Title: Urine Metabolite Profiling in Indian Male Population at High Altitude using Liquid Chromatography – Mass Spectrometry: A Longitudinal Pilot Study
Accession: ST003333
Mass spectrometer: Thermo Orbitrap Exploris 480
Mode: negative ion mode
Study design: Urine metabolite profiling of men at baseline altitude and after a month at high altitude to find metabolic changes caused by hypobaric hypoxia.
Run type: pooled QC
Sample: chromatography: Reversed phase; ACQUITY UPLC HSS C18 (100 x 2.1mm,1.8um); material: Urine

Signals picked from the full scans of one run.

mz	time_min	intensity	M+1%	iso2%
741.259	6.96	7.3e6	-	-
396.111	6.96	7.2e6	-	-
386.127	6.96	7.1e6	-	-
273.134	6.96	6.5e6	-	-
281.069	6.96	6.5e6	-	-
548.306	6.96	5.9e6	-	-
943.415	6.96	4.3e6	-	-
469.218	6.96	3.7e6	-	-
222.973	6.96	3.6e6	-	-
381.100	6.96	3.3e6	-	-
515.151	6.96	2.5e6	-	-
285.134	6.97	1.6e7	-	-
229.017	6.97	1.3e7	-	-
813.352	6.97	9.4e6	-	-
293.102	6.97	7.5e6	-	-
343.084	6.97	7.0e6	-	-
969.467	6.97	5.0e6	-	-
349.149	6.97	4.8e6	-	-
247.027	6.97	4.8e6	-	-
857.412	6.97	4.4e6	-	-
303.217	6.97	3.0e6	-	-
853.382	6.97	2.4e6	-	-
841.311	6.99	1.6e7	-	-
425.144	6.99	1.4e7	-	-
462.176	6.99	9.5e6	-	-
309.097	6.99	9.3e6	-	-
483.259	6.99	6.8e6	-	-
387.183	6.99	6.4e6	-	-
817.386	6.99	4.7e6	-	-
229.107	6.99	4.5e6	-	-
485.147	6.99	4.4e6	-	-
413.144	6.99	4.2e6	-	-
370.186	6.99	3.3e6	-	-
627.137	6.99	2.9e6	-	-
791.369	6.99	2.7e6	-	-
243.033	7.01	1.8e7	-	-
525.269	7.01	1.8e7	-	-
217.017	7.01	1.5e7	-	-
873.374	7.01	1.0e7	41	17
861.410	7.01	7.9e6	62	-
